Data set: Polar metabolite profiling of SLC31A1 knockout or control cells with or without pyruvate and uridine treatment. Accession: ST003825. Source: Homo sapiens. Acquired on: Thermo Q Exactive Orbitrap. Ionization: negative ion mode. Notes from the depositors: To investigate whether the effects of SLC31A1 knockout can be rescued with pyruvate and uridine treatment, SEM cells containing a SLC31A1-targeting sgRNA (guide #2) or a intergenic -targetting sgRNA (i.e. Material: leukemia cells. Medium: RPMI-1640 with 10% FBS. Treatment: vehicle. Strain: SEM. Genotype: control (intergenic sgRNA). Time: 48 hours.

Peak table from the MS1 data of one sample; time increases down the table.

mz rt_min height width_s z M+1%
849.613 2.22 3.0e5 40 - -
744.558 2.22 2.6e5 48 - -
378.981 2.22 2.0e5 6 - -
279.992 2.22 1.3e5 5 - -
196.007 2.22 1.0e5 10 - -
71.014 2.22 9.6e4 40 - -
320.090 2.22 7.9e4 7 - -
126.020 2.22 7.8e4 31 - -
199.976 2.24 1.3e6 9 - -
129.056 2.24 1.2e6 10 - -
126.996 2.24 8.5e5 9 - -
121.041 2.24 7.8e5 4 - -
182.046 2.24 5.1e5 7 - -
201.973 2.24 4.4e5 7 - -
178.984 2.24 4.3e5 12 - -
277.029 2.24 3.5e5 7 1 13
128.993 2.24 3.4e5 9 - -
197.013 2.24 3.2e5 9 - -
127.985 2.24 3.2e5 12 - -
141.983 2.24 3.0e5 12 - -
199.010 2.24 1.5e5 6 - -
752.560 2.24 1.4e5 6 - -
778.577 2.24 1.3e5 22 - -
312.996 2.24 1.3e5 6 - -
146.025 2.24 9.7e4 13 - -
668.970 2.24 8.3e4 10 - -
547.076 2.24 7.9e4 7 - -
207.012 2.24 7.8e4 10 - -
130.931 2.24 7.8e4 25 - -
131.035 2.24 7.6e4 15 - -
348.047 2.24 7.4e4 7 - -
244.985 2.24 7.3e4 6 - -
115.076 2.27 7.7e5 10 - -
149.991 2.27 2.1e5 55 - -
745.561 2.27 1.3e5 49 - -
515.982 2.27 1.1e5 6 - -
223.980 2.27 9.3e4 43 - -
421.016 2.27 8.0e4 4 - -
171.066 2.27 7.9e4 7 - -
334.050 2.27 7.1e4 4 - -
